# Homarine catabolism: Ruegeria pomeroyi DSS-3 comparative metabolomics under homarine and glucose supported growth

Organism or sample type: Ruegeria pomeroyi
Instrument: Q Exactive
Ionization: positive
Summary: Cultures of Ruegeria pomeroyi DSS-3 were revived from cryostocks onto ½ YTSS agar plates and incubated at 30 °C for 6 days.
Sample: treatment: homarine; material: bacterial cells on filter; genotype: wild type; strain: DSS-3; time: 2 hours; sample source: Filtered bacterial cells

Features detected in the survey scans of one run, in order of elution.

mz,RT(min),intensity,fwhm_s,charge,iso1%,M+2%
84.0563,7.29,8.8e4,5,-,-,-
89.0715,7.29,8.1e4,12,-,-,-
179.0485,7.29,7.6e4,16,-,-,-
87.0923,7.29,6.7e4,5,-,-,-
115.0869,7.29,5.6e4,5,-,-,-
156.0767,7.29,5.1e4,7,-,-,-
128.0820,7.29,4.7e4,8,-,-,-
94.0656,7.29,4.3e4,59,-,-,-
396.3947,7.29,3.6e4,17,-,-,-
132.0771,7.29,1.9e4,5,-,-,-
152.1008,7.30,1.1e5,29,-,-,-
276.1077,7.30,4.4e4,19,-,-,-
64.0302,7.30,4.0e4,17,-,-,-
133.0319,7.30,4.0e4,17,-,-,-
187.1442,7.30,2.4e4,35,-,-,-
235.9130,7.30,2.4e4,30,-,-,-
216.0976,7.30,2.2e4,16,-,-,-
86.1298,7.32,1.6e5,16,-,-,-
127.0728,7.32,1.4e5,23,-,-,-
104.1074,7.32,8.9e4,15,-,-,-
231.0544,7.32,7.2e4,13,-,-,-
294.1183,7.32,4.4e4,15,-,-,-
61.0485,7.32,3.4e4,24,-,-,-
189.1233,7.32,2.5e4,10,-,-,-
133.0635,7.32,2.4e4,6,-,-,-
155.1178,7.32,2.0e4,34,-,-,-
316.1001,7.33,8.1e4,10,-,-,-
105.0451,7.33,5.7e4,54,-,-,-
102.0554,7.33,5.2e4,17,-,-,-
76.0764,7.33,5.0e4,18,-,-,-
227.0651,7.33,4.5e4,13,-,-,-
96.0813,7.33,3.1e4,66,-,-,-
417.1331,7.33,2.9e4,17,-,-,-
150.0584,7.35,1.1e5,15,-,-,-
126.1590,7.35,7.4e4,15,-,-,-
287.1270,7.35,5.7e4,15,-,-,-
288.2897,7.35,3.4e4,14,-,-,-
392.2875,7.35,3.0e4,27,-,-,-
90.0457,7.36,5.7e4,13,-,-,-
120.0779,7.36,4.1e4,20,-,-,-
329.2798,7.36,3.7e4,74,-,-,-
136.0758,7.36,3.4e4,19,-,-,-
139.0916,7.36,2.8e4,27,-,-,-
225.2073,7.38,1.2e5,125,-,-,-
112.0622,7.38,4.9e4,30,-,-,-
202.2112,7.38,4.6e4,15,-,-,-
265.1364,7.38,4.1e4,8,-,-,-
367.0940,7.38,2.9e4,17,-,-,-
192.1749,7.38,2.9e4,15,-,-,-
164.0670,7.38,1.9e4,21,-,-,-
250.0510,7.39,1.4e5,48,-,-,-
95.0860,7.39,3.5e4,17,-,-,-
106.0752,7.39,2.6e4,7,-,-,-
116.0453,7.41,6.7e4,14,-,-,-
180.0569,7.41,3.6e4,17,-,-,-
164.0069,7.41,3.4e4,12,-,-,-
179.1259,7.41,3.0e4,8,-,-,-
185.1281,7.41,2.9e4,41,-,-,-
187.1440,7.41,2.6e4,8,-,-,-
193.1337,7.41,2.5e4,10,-,-,-
100.0762,7.42,1.7e5,93,-,-,-
175.1015,7.42,1.3e5,15,-,-,-
197.0412,7.42,4.7e4,19,-,-,-
154.0769,7.42,4.3e4,19,-,-,-
232.0924,7.44,9.2e4,10,-,-,-
99.0382,7.44,8.0e4,13,-,-,-
99.0252,7.44,7.9e4,13,-,-,-
157.1700,7.44,5.4e4,75,-,-,-
155.0042,7.44,3.8e4,11,-,-,-
179.1624,7.44,3.1e4,8,-,-,-
234.1853,7.44,3.0e4,29,-,-,-
173.1287,7.44,2.2e4,6,-,-,-
142.1169,7.44,2.2e4,8,-,-,-
244.1115,7.46,1.5e5,19,-,-,-
134.1024,7.46,1.2e5,16,-,-,-
158.0750,7.46,6.8e4,14,-,-,-
228.0916,7.46,5.9e4,11,-,-,-
139.1230,7.46,4.4e4,164,-,-,-
445.1648,7.46,4.0e4,19,-,-,-
266.1001,7.46,2.4e4,7,-,-,-
454.3827,7.47,3.1e4,12,-,-,-
106.0867,7.49,1.8e5,90,-,-,-
235.0805,7.49,5.9e4,63,-,-,-
125.1074,7.49,5.4e4,87,-,-,-
400.8874,7.49,5.2e4,93,-,-,-
115.0504,7.49,4.3e4,18,-,-,-
182.0482,7.49,3.6e4,19,-,-,-
171.1381,7.49,2.6e4,8,-,-,-
151.1311,7.50,3.6e4,12,-,-,-
69.0454,7.50,3.2e4,20,-,-,-
130.0500,7.50,2.9e4,8,-,-,-
216.0666,7.52,3.5e4,25,-,-,-
256.2635,7.52,2.8e4,8,-,-,-
102.1282,7.53,4.6e4,182,-,-,-
278.9031,7.53,3.7e4,65,-,-,-
123.0806,7.53,3.4e4,11,-,-,-
235.9129,7.53,3.1e4,9,-,-,-
109.0764,7.55,2.2e5,5,-,-,-
138.0663,7.55,1.9e5,5,-,-,-
85.0766,7.55,1.9e5,4,-,-,-
99.0558,7.55,1.9e5,5,-,-,-
114.0665,7.55,1.8e5,4,-,-,-
113.0712,7.55,1.7e5,4,-,-,-
111.0556,7.55,1.6e5,4,-,-,-
232.1193,7.55,1.5e5,5,-,-,-
115.0869,7.55,1.5e5,4,-,-,-
127.0867,7.55,1.4e5,8,-,-,-
141.0659,7.55,1.3e5,7,-,-,-
123.0555,7.55,1.3e5,7,-,-,-
195.0876,7.55,1.1e5,8,-,-,-
100.0510,7.55,1.1e5,5,-,-,-
195.1235,7.55,1.0e5,4,-,-,-
107.0607,7.55,9.2e4,5,-,-,-
96.0561,7.55,8.7e4,6,-,-,-
145.0972,7.55,8.2e4,7,-,-,-
244.1184,7.55,6.8e4,5,-,-,-
129.0661,7.55,4.7e4,6,-,-,-
155.0814,7.55,4.6e4,21,-,-,-
93.0453,7.55,3.7e4,16,-,-,-
147.9837,7.55,2.7e4,6,-,-,-
116.1073,7.55,2.6e4,6,-,-,-
64.0165,7.56,1.5e5,54,-,-,-
138.0883,7.56,9.3e4,7,-,-,-
236.0728,7.56,5.2e4,55,-,-,-
62.9825,7.56,4.9e4,19,-,-,-
474.8940,7.56,3.5e4,22,-,-,-
127.0729,7.58,9.9e4,85,-,-,-
100.9372,7.58,6.0e4,15,-,-,-
115.9480,7.58,3.7e4,16,-,-,-
229.1990,7.58,3.2e4,6,-,-,-
478.8646,7.58,3.1e4,20,-,-,-
163.0010,7.58,2.9e4,8,-,-,-
165.9881,7.61,7.9e4,17,-,-,-
335.9849,7.61,5.6e4,15,-,-,-
60.0674,7.61,4.7e4,6,-,-,-
226.1802,7.61,3.9e4,64,-,-,-
188.0319,7.61,3.6e4,67,-,-,-
67.0424,7.61,2.7e4,20,-,-,-
119.9917,7.63,1.2e5,18,-,-,-
153.0738,7.63,4.0e4,31,-,-,-
396.3946,7.63,3.7e4,27,-,-,-
182.0481,7.63,3.5e4,5,-,-,-
150.9645,7.63,2.9e4,15,-,-,-
104.9685,7.64,5.0e4,10,-,-,-
166.0499,7.64,4.7e4,32,-,-,-
239.0645,7.66,8.1e4,10,-,-,-
90.0555,7.66,5.0e4,31,-,-,-
384.3586,7.66,3.7e4,7,-,-,-
140.0342,7.66,3.0e4,11,-,-,-
88.1126,7.66,2.8e4,8,-,-,-
107.0607,7.66,2.7e4,7,-,-,-
126.8955,7.67,1.6e5,41,-,-,-
60.0582,7.67,1.2e5,101,-,-,-
226.7921,7.67,4.3e4,32,-,-,-
140.8713,7.67,4.3e4,5,-,-,-
222.1124,7.69,6.2e4,15,-,-,-
137.1154,7.69,5.0e4,34,-,-,-
339.2641,7.69,4.5e4,19,-,-,-
136.0216,7.69,4.2e4,11,-,-,-
142.0862,7.69,3.1e4,5,-,-,-
133.0632,7.69,3.1e4,5,-,-,-
140.0818,7.70,2.2e5,5,-,-,-
126.0664,7.70,1.4e5,5,-,-,-
151.0976,7.70,1.4e5,7,-,-,-
102.0666,7.70,1.2e5,7,-,-,-
117.0663,7.70,1.2e5,5,-,-,-
85.0766,7.70,1.2e5,11,-,-,-
113.0712,7.70,1.1e5,9,-,-,-
89.0715,7.70,8.8e4,4,-,-,-
100.0510,7.70,7.8e4,4,-,-,-
113.0461,7.70,5.2e4,14,-,-,-
89.0351,7.70,5.0e4,9,-,-,-
224.1280,7.70,4.7e4,26,-,-,-
128.0708,7.70,3.3e4,67,-,-,-
172.1161,7.72,1.6e5,153,-,-,-
151.1311,7.72,2.7e4,6,-,-,-
113.1077,7.73,1.2e5,21,-,-,-
226.1591,7.75,4.2e4,23,-,-,-
167.9218,7.75,3.6e4,15,-,-,-
96.0449,7.75,3.3e4,28,-,-,-
98.0605,7.75,2.9e4,19,-,-,-
62.0730,7.76,8.1e4,15,-,-,-
313.1758,7.76,4.7e4,20,-,-,-
475.2973,7.76,2.5e4,7,-,-,-
126.1046,7.78,1.9e5,15,-,-,-
139.0503,7.78,1.8e5,19,-,-,-
119.0836,7.78,1.6e5,18,-,-,-
205.0973,7.78,1.5e5,18,-,-,-
120.1021,7.78,6.3e4,18,-,-,-
607.7406,7.78,4.2e4,5,-,-,-
608.7007,7.78,3.2e4,8,-,-,-
188.0707,7.80,1.5e5,21,-,-,-
125.1068,7.80,8.9e4,17,-,-,-
119.1263,7.80,7.6e4,28,-,-,-
97.0401,7.80,5.1e4,51,-,-,-
95.0860,7.80,3.0e4,82,-,-,-
141.0338,7.81,5.7e4,14,-,-,-
256.1656,7.81,4.6e4,26,-,-,-
124.1261,7.81,4.4e4,13,-,-,-
118.0623,7.81,4.4e4,18,-,-,-
69.0455,7.81,3.8e4,70,-,-,-
680.4790,7.81,3.2e4,7,-,-,-
315.8453,7.81,2.3e4,25,-,-,-
336.3259,7.83,5.0e4,39,-,-,-
180.0446,7.83,3.6e4,23,-,-,-
191.0894,7.84,1.8e5,20,-,-,-
191.0849,7.84,4.3e4,19,-,-,-
187.1442,7.84,3.7e4,17,-,-,-
329.2798,7.84,3.3e4,47,-,-,-
115.1231,7.84,2.9e4,12,-,-,-
316.2846,7.84,2.0e4,9,-,-,-
208.1160,7.86,1.6e5,21,-,-,-
332.0964,7.86,3.5e4,13,-,-,-
206.1013,7.86,3.0e4,5,-,-,-
211.1693,7.86,2.5e4,6,-,-,-
612.6972,7.86,2.2e4,8,-,-,-
100.1126,7.87,1.2e5,54,-,-,-
114.9868,7.87,4.9e4,24,-,-,-
116.9848,7.87,4.5e4,20,-,-,-
610.6990,7.87,4.3e4,11,-,-,-
156.1020,7.87,3.9e4,101,-,-,-
508.7911,7.87,2.9e4,15,-,-,-
96.0813,7.87,2.7e4,73,-,-,-
504.7955,7.87,2.5e4,7,-,-,-
133.0636,7.87,2.5e4,70,-,-,-
180.1020,7.87,2.3e4,10,-,-,-
226.7869,7.87,2.0e4,7,-,-,-
291.0699,7.89,1.9e5,19,-,-,-
307.0437,7.89,5.1e4,24,-,-,-
105.0450,7.89,5.0e4,101,-,-,-
312.8877,7.89,3.6e4,20,-,-,-
234.1853,7.89,3.3e4,7,-,-,-
109.1016,7.89,2.7e4,4,-,-,-
84.0580,7.89,2.7e4,23,-,-,-
513.7466,7.89,2.6e4,15,-,-,-
189.0738,7.89,2.4e4,9,-,-,-
152.0567,7.90,8.2e4,16,-,-,-
199.0377,7.90,7.0e4,38,-,-,-
208.1333,7.90,4.3e4,23,-,-,-
372.1513,7.90,3.5e4,12,-,-,-
208.1697,7.90,3.2e4,40,-,-,-
506.7934,7.90,3.2e4,13,-,-,-
148.1120,7.90,2.9e4,22,-,-,-
400.2442,7.90,2.3e4,25,-,-,-
510.7894,7.90,2.0e4,5,-,-,-
65.0268,7.90,2.0e4,16,-,-,-
509.7507,7.90,1.9e4,12,-,-,-
493.3269,7.90,1.8e4,33,-,-,-
152.1070,7.90,1.7e4,43,-,-,-
256.2271,7.90,1.7e4,21,-,-,-
310.8900,7.92,2.8e4,18,-,-,-
138.9689,7.92,2.7e4,53,-,-,-
314.1462,7.94,1.9e4,17,-,-,-
275.1753,7.94,1.8e4,55,-,-,-
197.0397,7.97,8.8e4,38,-,-,-
179.1260,7.97,1.9e4,48,-,-,-
130.0865,8.00,4.5e4,50,-,-,-
211.1077,8.00,1.7e4,5,-,-,-
137.0822,8.05,2.2e5,8,-,-,-
124.0871,8.05,2.1e5,4,-,-,-
136.0870,8.05,1.7e5,5,-,-,-
85.1328,8.05,1.7e5,4,-,-,-
87.0923,8.05,1.6e5,4,-,-,-
102.0666,8.05,1.6e5,4,-,-,-
151.0976,8.05,1.6e5,4,-,-,-
89.0715,8.05,1.5e5,4,-,-,-
154.0975,8.05,1.5e5,7,-,-,-
117.0662,8.05,1.4e5,4,-,-,-
126.0663,8.05,1.3e5,4,-,-,-
85.0766,8.05,1.1e5,4,-,-,-
142.0801,8.05,1.1e5,4,-,-,-
125.0823,8.05,1.1e5,4,-,-,-
103.0870,8.05,1.1e5,4,-,-,-
169.1085,8.05,1.0e5,7,-,-,-
111.0921,8.05,1.0e5,4,-,-,-
125.0711,8.05,9.8e4,4,-,-,-
114.0665,8.05,9.7e4,4,-,-,-
128.0820,8.05,9.7e4,4,-,-,-
156.0768,8.05,9.1e4,6,-,-,-
152.0818,8.05,8.1e4,5,-,-,-
84.0562,8.05,7.9e4,4,-,-,-
126.1027,8.05,7.8e4,5,-,-,-
138.0663,8.05,7.7e4,4,-,-,-
109.0764,8.05,7.5e4,4,-,-,-
115.0869,8.05,7.1e4,5,-,-,-
100.0510,8.05,7.0e4,4,-,-,-
202.1083,8.05,6.8e4,6,-,-,-
127.0867,8.05,6.0e4,4,-,-,-
150.1026,8.05,5.9e4,6,-,-,-
129.0661,8.05,5.4e4,27,-,-,-
206.1028,8.05,5.2e4,4,-,-,-
108.0560,8.05,4.9e4,6,-,-,-
176.0923,8.05,4.9e4,5,-,-,-
195.0879,8.05,4.8e4,4,-,-,-
124.0507,8.05,4.2e4,6,-,-,-
143.0815,8.05,4.2e4,5,-,-,-
139.0866,8.05,4.2e4,7,-,-,-
142.0611,8.05,3.9e4,5,-,-,-
129.1024,8.05,3.8e4,10,-,-,-
188.0924,8.05,3.6e4,7,-,-,-
96.0561,8.05,3.5e4,6,-,-,-
204.1236,8.05,3.2e4,9,-,-,-
130.0612,8.05,3.2e4,17,-,-,-
85.0402,8.05,3.1e4,5,-,-,-
117.1025,8.05,2.9e4,7,-,-,-
127.0617,8.05,2.7e4,56,-,-,-
99.0922,8.05,2.6e4,6,-,-,-
172.1091,8.05,2.5e4,8,-,-,-
221.1160,8.05,2.5e4,8,-,-,-
132.0770,8.05,2.5e4,14,-,-,-
120.0559,8.05,2.5e4,8,-,-,-
169.0972,8.05,2.2e4,17,-,-,-
114.0553,8.05,2.0e4,27,-,-,-
121.0762,8.05,2.0e4,34,-,-,-
178.0723,8.05,1.9e4,12,-,-,-
155.1179,8.05,1.8e4,43,-,-,-
168.0691,8.05,1.7e4,15,-,-,-
191.1281,8.05,1.6e4,12,-,-,-
93.1378,8.09,1.2e5,25,-,-,-
136.9710,8.09,3.3e4,38,-,-,-
91.1253,8.09,1.7e4,8,-,-,-
475.2972,8.09,1.6e4,18,-,-,-
138.1365,8.11,1.4e5,18,-,-,-
137.1303,8.11,4.6e4,13,-,-,-
144.0656,8.11,3.3e4,29,-,-,-
158.0812,8.13,1.4e5,31,1,9,-
92.1315,8.13,3.9e4,13,-,-,-
125.1077,8.19,5.0e4,88,-,-,-
152.0707,8.19,2.2e4,17,-,-,-
165.9239,8.21,3.6e4,25,-,-,-
167.9219,8.23,3.1e4,24,-,-,-
143.1544,8.23,1.6e4,11,-,-,-
162.0761,8.24,2.4e4,47,-,-,-
299.2216,8.26,1.7e4,46,-,-,-
139.0179,8.28,9.7e4,96,-,-,-
342.2023,8.28,2.3e4,36,-,-,-
83.0862,8.28,1.8e4,28,-,-,-
229.0972,8.28,1.7e4,12,-,-,-
469.9384,8.29,1.8e4,46,-,-,-
124.8975,8.31,1.4e5,34,-,-,-
142.8693,8.31,3.9e4,27,-,-,-
150.0915,8.31,1.7e4,29,-,-,-
102.0554,8.32,9.8e4,21,-,-,-
274.9317,8.32,1.8e4,23,-,-,-
142.0801,8.34,4.3e4,29,-,-,-
140.8713,8.34,3.0e4,30,-,-,-
162.0088,8.34,2.2e4,31,-,-,-
439.8911,8.34,2.0e4,18,-,-,-
139.0503,8.36,9.0e4,12,-,-,-
182.0481,8.36,2.7e4,13,-,-,-
233.9148,8.36,2.3e4,31,-,-,-
188.0319,8.36,1.8e4,28,-,-,-
105.0744,8.37,2.2e5,36,1,13,-
236.0729,8.37,2.7e4,38,-,-,-
396.9161,8.37,2.5e4,26,-,-,-
166.0864,8.37,2.4e4,72,-,-,-
147.0765,8.37,2.2e4,30,-,-,-
89.0796,8.37,2.0e4,31,-,-,-
235.9130,8.37,1.9e4,22,-,-,-
335.9852,8.39,4.9e4,24,-,-,-
120.0658,8.39,3.3e4,18,-,-,-
164.0669,8.39,2.6e4,51,-,-,-
384.3583,8.39,2.3e4,47,-,-,-
147.0805,8.39,2.2e4,21,-,-,-
147.9837,8.39,1.8e4,36,-,-,-
62.9825,8.39,1.7e4,22,-,-,-
261.1211,8.40,8.2e4,26,-,-,-
337.9830,8.40,4.4e4,23,-,-,-
235.0806,8.40,4.1e4,33,-,-,-
316.1884,8.40,3.7e4,23,-,-,-
266.0999,8.40,2.4e4,21,-,-,-
216.0666,8.40,1.9e4,21,-,-,-
445.1650,8.40,1.8e4,20,-,-,-
165.1468,8.40,1.7e4,40,-,-,-
277.0950,8.40,1.7e4,20,-,-,-
95.0609,8.42,9.4e4,8,-,-,-
90.0555,8.42,3.6e4,40,-,-,-
474.8937,8.42,2.5e4,18,-,-,-
87.0640,8.42,2.2e4,19,-,-,-
397.2697,8.42,2.1e4,19,-,-,-
423.1827,8.42,1.7e4,27,-,-,-
134.0966,8.42,1.6e4,20,-,-,-
138.0914,8.44,7.4e4,14,-,-,-
141.0659,8.44,3.5e4,15,-,-,-
278.9031,8.44,1.8e4,14,-,-,-
164.0921,8.44,1.7e4,33,-,-,-
159.0764,8.45,3.8e4,22,-,-,-
400.8874,8.45,3.7e4,32,1,28,-
139.0502,8.47,9.9e4,24,-,-,-
123.0406,8.48,2.1e4,51,-,-,-
478.8648,8.48,1.7e4,22,-,-,-
128.1071,8.50,1.7e4,51,-,-,-
266.0748,8.52,1.4e5,13,1,14,-
282.0486,8.52,2.5e4,12,-,-,-
97.9918,8.53,3.7e4,74,-,-,-
487.1782,8.53,1.9e4,8,-,-,-
173.1286,8.53,1.7e4,40,-,-,-
284.1969,8.55,3.4e4,53,-,-,-
172.1332,8.55,3.0e4,13,-,-,-
156.1383,8.55,1.8e4,19,-,-,-
